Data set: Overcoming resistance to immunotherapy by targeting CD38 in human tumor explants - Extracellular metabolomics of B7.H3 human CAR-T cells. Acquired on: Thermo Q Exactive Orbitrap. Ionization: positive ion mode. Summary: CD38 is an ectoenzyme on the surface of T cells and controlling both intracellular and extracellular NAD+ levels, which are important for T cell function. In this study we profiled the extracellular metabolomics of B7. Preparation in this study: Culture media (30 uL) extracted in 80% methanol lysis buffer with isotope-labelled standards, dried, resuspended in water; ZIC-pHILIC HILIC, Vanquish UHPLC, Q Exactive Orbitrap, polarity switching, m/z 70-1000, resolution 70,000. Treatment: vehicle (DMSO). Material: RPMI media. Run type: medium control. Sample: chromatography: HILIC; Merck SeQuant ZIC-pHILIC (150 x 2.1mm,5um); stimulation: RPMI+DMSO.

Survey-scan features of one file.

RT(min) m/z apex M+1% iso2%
8.24 261.108 1.4e6 - -
8.24 202.180 5.0e5 - -
8.24 931.590 3.8e5 - -
8.26 166.045 7.6e5 - -
8.26 284.144 4.7e5 - -
8.26 856.141 3.8e5 - -
8.28 114.066 2.1e6 - -
8.28 950.712 1.8e6 - -
8.28 167.053 1.7e6 - -
8.28 198.088 9.9e5 - -
8.28 166.112 4.5e5 - -
8.28 245.077 4.2e5 - -
8.30 74.024 2.2e6 - -
8.30 102.055 2.2e6 - -
8.30 142.074 1.7e6 - -
8.30 231.145 1.5e6 - -
8.30 229.130 1.5e6 - -
8.30 950.490 8.9e5 54 -
8.30 365.174 4.7e5 - -
8.30 158.056 4.5e5 - -
8.30 354.103 4.4e5 - -
8.32 283.140 3.1e6 - -
8.32 238.071 3.0e6 14 -
8.32 232.082 2.9e6 11 -
8.32 950.823 2.7e6 - -
8.32 75.026 1.7e6 - -
8.32 226.071 1.1e6 - -
8.32 154.044 7.7e5 - -
8.32 331.099 7.1e5 - -
8.32 457.149 6.7e5 - -
8.32 856.040 5.0e5 - -
8.32 271.092 4.6e5 - -
8.32 210.017 4.3e5 - -
8.32 131.016 4.2e5 - -
8.34 950.600 1.9e6 168 -
8.34 242.066 1.7e6 12 -
8.34 330.059 1.7e6 - -
8.34 204.009 1.4e6 - -
8.34 951.379 9.8e5 - -
8.34 123.041 8.1e5 - -
8.34 855.840 6.2e5 - -
8.34 377.141 5.7e5 - -
8.34 931.703 4.6e5 - -
8.34 167.051 4.5e5 - -
8.35 255.134 5.4e5 - -
8.35 165.997 4.9e5 - -
8.37 387.019 5.7e5 - -
8.39 279.119 1.2e6 - -
8.39 499.108 6.1e5 - -
8.39 390.178 4.2e5 - -
8.41 309.042 3.4e6 5 -
8.41 304.087 3.3e6 - -
8.41 287.060 2.6e6 - -
8.41 440.157 2.3e6 23 -
8.41 395.133 2.1e6 18 -
8.41 225.048 1.4e6 - -
8.41 308.046 1.0e6 - -
8.41 373.151 9.0e5 - -
8.41 303.090 7.4e5 - -
8.41 394.137 6.9e5 - -
8.41 251.039 6.9e5 - -
8.41 296.098 6.5e5 - -
8.41 408.061 6.5e5 - -
8.41 286.064 6.3e5 - -
8.41 494.152 5.9e5 - -
8.41 382.064 4.7e5 - -
8.41 498.111 4.4e5 - -
8.41 384.167 4.0e5 - -
8.43 199.083 4.2e5 - -
8.45 185.056 3.0e6 13 -
8.45 276.144 2.0e6 14 -
8.45 167.045 1.3e6 - -
8.45 218.077 6.0e5 - -
8.45 196.061 4.7e5 - -
8.47 137.035 1.0e6 - -
8.47 169.061 7.3e5 - -
8.47 213.088 7.2e5 - -
8.47 130.098 6.1e5 - -
8.47 291.119 6.0e5 - -
8.47 226.082 5.4e5 - -
8.47 163.072 4.7e5 - -
8.47 247.058 3.7e5 - -
8.49 258.110 1.1e6 - -
8.49 248.096 5.4e5 - -
8.49 252.108 4.9e5 - -
8.49 227.066 4.7e5 - -
8.51 256.093 2.8e6 10 -
8.51 229.082 2.7e6 - -
8.51 250.092 2.3e6 12 -
8.51 160.061 1.7e6 - -
8.51 222.097 1.7e6 - -
8.51 127.050 1.4e6 - -
8.51 344.135 1.4e6 - -
8.51 349.091 1.4e6 - -
8.51 333.093 1.0e6 - -
8.51 327.109 7.4e5 - -
8.51 207.098 6.6e5 - -
8.51 234.097 5.8e5 - -
8.51 211.019 4.5e5 - -
8.51 128.034 4.2e5 - -
8.51 177.088 3.9e5 - -
8.53 259.140 3.1e6 12 -
8.53 129.066 1.9e6 - -
8.53 287.135 1.2e6 - -
8.53 697.995 8.4e5 98 -
8.53 199.072 7.7e5 - -
8.53 326.089 7.3e5 - -
8.53 220.082 6.9e5 - -
8.53 303.119 6.4e5 - -
8.53 150.066 5.9e5 - -
8.53 303.049 5.7e5 - -
8.53 212.104 5.5e5 - -
8.53 142.050 4.9e5 - -
8.53 209.004 3.9e5 - -
8.55 298.094 1.2e6 - -
8.55 164.056 6.4e5 - -
8.55 321.093 5.1e5 - -
8.55 112.039 4.9e5 - -
8.57 114.092 3.5e6 - -
8.57 241.130 3.3e6 12 -
8.57 239.139 2.8e6 16 -
8.57 147.077 2.6e6 - -
8.57 189.087 2.5e6 - -
8.57 275.088 2.2e6 14 -
8.57 262.129 1.9e6 15 -
8.57 143.045 1.9e6 - -
8.57 405.190 1.6e6 - -
8.57 172.061 1.2e6 - -
8.57 325.052 1.1e6 - -
8.57 86.060 1.1e6 - -
8.57 248.076 8.2e5 - -
8.57 202.071 7.4e5 - -
8.57 377.086 7.0e5 - -
8.57 261.156 5.8e5 - -
8.57 260.124 5.5e5 - -
8.57 181.061 4.7e5 - -
8.57 208.082 4.5e5 - -
8.57 258.045 4.5e5 - -
8.57 146.045 3.9e5 - -
8.57 357.141 3.8e5 - -
8.58 235.093 3.3e6 10 -
8.58 347.076 2.4e6 - -
8.58 393.118 1.8e6 - -
8.58 201.087 1.8e6 - -
8.58 233.063 1.2e6 - -
8.58 388.163 1.1e6 - -
8.58 382.152 8.9e5 - -
8.58 246.108 7.9e5 - -
8.58 363.050 7.6e5 - -
8.58 166.071 7.3e5 - -
8.58 228.098 6.0e5 - -
8.58 346.080 5.9e5 - -
8.58 109.076 5.7e5 - -
8.58 216.087 5.3e5 - -
8.58 190.071 5.2e5 - -
8.58 293.098 5.0e5 - -
8.58 258.061 4.2e5 - -
8.58 289.055 4.1e5 - -
8.58 153.066 4.0e5 - -
8.58 432.131 3.9e5 - -
8.58 213.094 3.8e5 - -
8.58 168.069 3.8e5 - -
8.58 275.124 3.8e5 - -
8.60 341.124 1.9e6 - -
8.60 286.140 1.5e6 - -
8.60 191.066 1.4e6 - -
8.60 495.078 1.3e6 - -
8.60 173.056 1.3e6 - -
8.60 372.131 1.2e6 - -
8.60 166.091 1.1e6 - -
8.60 183.087 1.0e6 - -
8.60 306.030 9.6e5 - -
8.60 392.106 9.2e5 - -
8.60 375.071 8.7e5 - -
8.60 215.067 8.5e5 - -
8.60 323.000 6.9e5 - -
8.60 470.168 6.2e5 - -
8.60 304.101 5.3e5 - -
8.60 202.071 4.8e5 - -
8.60 446.094 4.6e5 - -
8.60 280.102 4.6e5 - -
8.60 302.098 4.3e5 - -
8.62 370.115 2.0e6 17 -
8.62 407.076 1.5e6 18 -
8.62 204.087 1.3e6 - -
8.62 307.066 1.1e6 - -
8.62 186.076 9.2e5 - -
8.62 489.124 8.3e5 - -
8.62 305.098 6.7e5 - -
8.62 494.080 6.6e5 - -
8.62 369.119 5.8e5 - -
8.62 341.059 5.6e5 - -
8.62 346.125 5.4e5 - -
8.62 235.030 4.7e5 - -
8.62 380.048 3.8e5 - -
8.64 301.075 2.8e6 - -
8.64 156.029 2.1e6 - -
8.64 490.121 1.6e6 19 -
8.64 246.061 8.1e5 - -
8.64 304.067 4.6e5 - -
8.66 333.099 8.0e5 - -
8.66 147.040 4.3e5 - -
8.68 263.087 1.1e6 - -
8.68 220.101 9.8e5 - -
8.68 368.136 9.5e5 - -
8.68 299.135 8.5e5 - -
8.68 248.113 7.1e5 - -
8.68 315.088 6.2e5 - -
8.68 142.087 5.3e5 - -
8.68 574.196 4.8e5 - -
8.68 273.108 4.2e5 - -
8.70 351.159 2.0e6 18 -
8.70 191.103 1.1e6 - -
8.74 242.284 7.7e5 - -
8.76 200.165 3.5e6 - -
8.76 122.071 1.9e6 - -
8.76 186.149 1.0e6 - -
8.76 192.051 5.3e5 - -
8.76 236.077 4.1e5 - -
8.76 328.114 4.0e5 - -
8.76 143.034 3.8e5 - -
8.78 144.102 3.3e6 - -
8.78 336.053 2.3e6 - -
8.78 118.079 2.1e6 - -
8.78 442.060 1.9e6 - -
8.78 503.052 1.9e6 - -
8.78 137.046 1.1e6 - -
8.78 395.048 9.3e5 - -
8.78 550.064 6.3e5 - -
8.78 184.133 6.0e5 - -
8.78 275.096 4.4e5 - -
8.78 140.034 3.9e5 - -
8.80 219.134 2.5e6 12 -
8.80 391.054 2.1e6 - -
8.80 179.041 1.9e6 - -
8.80 342.044 1.9e6 - -
8.80 85.029 1.6e6 - -
8.80 202.069 1.6e6 - -
8.80 450.048 1.6e6 - -
8.80 607.060 1.6e6 - -
8.80 256.093 1.4e6 - -
8.80 605.064 1.0e6 - -
8.80 658.067 9.8e5 - -
8.80 385.136 8.4e5 - -
8.80 234.149 6.9e5 - -
8.80 505.049 6.7e5 - -
8.80 295.114 5.5e5 - -
8.80 556.054 4.5e5 - -
8.80 265.104 4.3e5 - -
8.80 218.066 4.0e5 - -
8.80 232.044 3.9e5 - -
8.80 803.847 3.9e5 - -
8.81 282.064 2.5e6 - -
8.81 292.103 1.8e6 19 -
8.81 287.044 1.5e6 - -
8.81 488.179 1.1e6 - -
8.81 192.102 7.4e5 - -
8.81 172.072 5.7e5 - -
8.81 79.451 5.4e5 - -
8.81 142.123 5.1e5 - -
8.83 178.086 2.1e6 - -
8.83 156.066 1.6e6 - -
8.83 495.063 1.4e6 - -
8.83 120.081 1.4e6 - -
8.83 304.046 1.2e6 - -
8.83 552.061 1.2e6 - -
8.83 216.098 8.4e5 - -
8.83 181.038 6.9e5 - -
8.83 184.073 5.7e5 - -
8.83 104.093 4.9e5 - -
8.85 332.095 2.1e6 - -
8.85 78.067 1.0e6 - -
8.85 660.063 9.8e5 - -
8.85 139.050 8.6e5 - -
8.85 258.156 8.4e5 - -
8.85 234.097 7.4e5 - -
8.85 718.058 6.5e5 - -
8.85 174.998 6.5e5 - -
8.85 609.058 6.2e5 - -
8.85 383.116 6.0e5 - -
8.85 289.041 4.7e5 - -
8.87 448.051 3.4e6 - -
8.87 285.047 2.8e6 - -
8.87 166.086 2.6e6 - -
8.87 187.069 2.5e6 - -
8.87 177.044 2.0e6 - -
8.87 84.044 1.9e6 - -
8.87 93.045 1.8e6 - -
8.87 393.051 1.8e6 - -
8.87 283.050 1.7e6 - -
8.87 200.041 1.3e6 - -
8.87 107.066 1.2e6 - -
8.87 138.066 1.1e6 - -
8.87 121.063 8.7e5 - -
8.87 662.061 8.1e5 - -
8.87 554.057 7.8e5 - -
8.87 98.060 7.0e5 - -
8.87 199.101 6.9e5 - -
8.87 194.033 6.8e5 - -
8.87 194.081 6.5e5 - -
8.87 79.007 6.4e5 - -
8.87 79.229 6.3e5 - -
8.87 656.070 4.5e5 - -
8.87 113.035 3.9e5 - -
8.89 707.076 2.1e6 - -
8.89 82.053 1.6e6 - -
8.89 103.058 1.3e6 - -
8.89 389.057 9.1e5 - -
8.89 215.066 8.0e5 - -
8.89 117.076 6.7e5 - -
8.89 79.006 6.0e5 - -
8.89 109.029 5.4e5 - -
8.89 79.450 4.2e5 - -
8.91 233.077 3.4e6 - -
8.91 104.135 3.1e6 - -
8.91 156.129 2.3e6 - -
8.91 104.080 2.3e6 - -
8.91 111.068 2.2e6 - -
8.91 156.088 1.6e6 - -
8.91 115.050 1.1e6 - -
8.91 110.075 1.0e6 - -
8.91 188.128 9.0e5 - -
8.91 163.098 8.9e5 - -
8.91 255.059 6.2e5 - -
8.91 91.736 5.4e5 - -
8.91 74.024 4.0e5 - -
8.93 106.111 3.0e6 - -
8.93 104.079 2.9e6 - -
8.93 291.160 2.3e6 - -
8.93 104.113 2.2e6 - -
8.93 139.098 2.0e6 - -
8.93 158.084 1.5e6 - -
8.93 140.082 1.4e6 - -
8.93 184.097 1.4e6 - -
8.93 104.120 1.2e6 - -
8.93 156.099 9.1e5 - -
8.93 118.066 7.8e5 - -
8.93 204.098 7.4e5 - -
8.93 236.999 6.4e5 - -
8.93 174.113 5.2e5 - -
8.93 343.154 5.0e5 - -
8.95 164.085 3.6e6 - -
8.95 202.108 3.0e6 - -
8.95 196.064 2.6e6 - -
8.95 112.087 2.1e6 - -
8.95 156.086 2.1e6 - -
8.95 446.160 1.5e6 - -
8.95 104.118 1.3e6 - -
8.95 141.066 5.7e5 - -
8.97 263.146 1.1e6 - -
8.97 132.049 1.1e6 - -
8.97 266.109 9.6e5 - -
8.97 220.118 9.2e5 - -
8.97 336.087 7.6e5 - -
8.97 81.034 4.3e5 - -
8.99 218.046 7.0e5 - -
8.99 280.092 6.8e5 - -
8.99 453.161 5.2e5 - -
9.01 500.179 2.8e6 26 -
9.01 320.115 2.2e6 - -
9.01 174.076 1.8e6 - -
9.01 179.037 1.1e6 - -
9.01 188.092 1.0e6 - -
9.01 156.130 8.7e5 - -
9.01 230.096 7.7e5 - -
9.01 111.044 7.6e5 - -
9.01 319.118 6.9e5 - -
9.01 215.103 6.0e5 - -
9.01 219.098 4.7e5 - -
9.01 293.134 4.4e5 - -
9.01 131.082 4.3e5 - -
9.02 225.087 9.9e5 - -
9.02 318.080 8.8e5 - -
9.02 382.151 4.5e5 - -
9.02 208.061 4.0e5 - -
9.02 100.076 3.9e5 - -
9.04 273.108 3.2e6 13 -
9.04 196.097 2.2e6 - -
9.04 296.098 1.9e6 - -
9.04 499.182 7.6e5 - -
9.04 142.087 3.9e5 - -
9.06 377.086 2.9e6 13 -
9.06 148.043 2.3e6 - -
9.06 372.131 2.2e6 - -
9.06 275.087 1.6e6 - -
9.06 458.168 9.3e5 - -
9.06 247.093 8.8e5 - -
9.06 345.057 8.3e5 - -
9.06 130.063 6.7e5 - -
9.06 371.134 6.2e5 - -
9.06 367.039 5.7e5 - -
9.06 129.061 5.4e5 - -
9.06 194.118 5.4e5 - -
9.06 188.103 5.1e5 - -
9.06 159.084 4.7e5 - -
9.06 149.023 4.5e5 - -
9.06 202.083 4.5e5 - -
9.08 195.106 3.5e6 12 -
9.08 759.215 3.1e6 34 -
9.08 376.090 8.1e5 - -
